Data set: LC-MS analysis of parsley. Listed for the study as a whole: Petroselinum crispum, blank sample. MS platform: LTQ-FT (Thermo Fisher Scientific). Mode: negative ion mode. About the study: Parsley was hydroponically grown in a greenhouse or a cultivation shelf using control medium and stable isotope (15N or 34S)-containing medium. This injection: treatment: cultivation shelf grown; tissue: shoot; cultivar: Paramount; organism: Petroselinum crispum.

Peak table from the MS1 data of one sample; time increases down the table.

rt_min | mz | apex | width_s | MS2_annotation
12.95 | 516.9765 | 5.9e4 | 257 |
13.19 | 549.1665 | 1.4e6 | 57 |
13.19 | 551.1814 | 2.8e5 | 105 |
13.43 | 237.0613 | 1.7e5 | 98 |
13.43 | 964.8355 | 1.3e5 | 205 |
13.43 | 517.7209 | 1.0e5 | 92 |
13.43 | 959.6885 | 9.5e4 | 207 |
13.43 | 563.8380 | 8.3e4 | 108 |
13.43 | 561.1982 | 8.0e4 | 92 |
13.43 | 748.6443 | 7.7e4 | 205 |
13.61 | 179.0561 | 4.1e5 | 108 |
13.91 | 1124.1307 | 5.8e4 | 141 |
14.45 | 475.1297 | 8.6e5 | 66 |
14.75 | 503.1608 | 2.5e5 | 49 |
14.75 | 415.1450 | 4.5e4 | 69 |
15.01 | 533.1350 | 5.7e5 | 67 |
15.01 | 763.1170 | 2.4e5 | 67 |
15.01 | 962.2524 | 2.6e4 | 101 |
15.01 | 519.2177 | 1.2e4 | 117 |
15.30 | 191.0195 | 8.8e5 | 67 | C6H7O7-
15.30 | 421.0019 | 6.5e5 | 67 |
15.30 | 650.9842 | 2.4e5 | 67 |
15.60 | 253.0925 | 1.8e6 | 86 | C9H17O8-
16.13 | 315.0935 | 9.1e3 | 121 |
16.44 | 304.9913 | 1.4e5 | 102 |
16.44 | 309.0458 | 1.1e5 | 193 | C10H13O11-
16.44 | 454.9755 | 3.3e4 | 68 |
16.44 | 647.1050 | 2.2e4 | 86 |
16.44 | 320.9544 | 9.6e3 | 105 |
16.70 | 289.0167 | 1.1e4 | 86 |
16.70 | 440.0993 | 9.0e3 | 105 |
17.00 | 297.1189 | 2.7e4 | 157 |
17.00 | 647.2043 | 1.4e4 | 178 |
17.00 | 482.1061 | 1.0e4 | 125 |
17.30 | 685.1816 | 3.7e4 | 178 |
17.30 | 306.0762 | 1.6e4 | 89 |
17.30 | 689.1140 | 1.2e4 | 159 |
17.30 | 445.1195 | 1.1e4 | 91 |
17.61 | 279.0354 | 8.6e3 | 91 |
17.91 | 517.1404 | 8.5e4 | 109 |
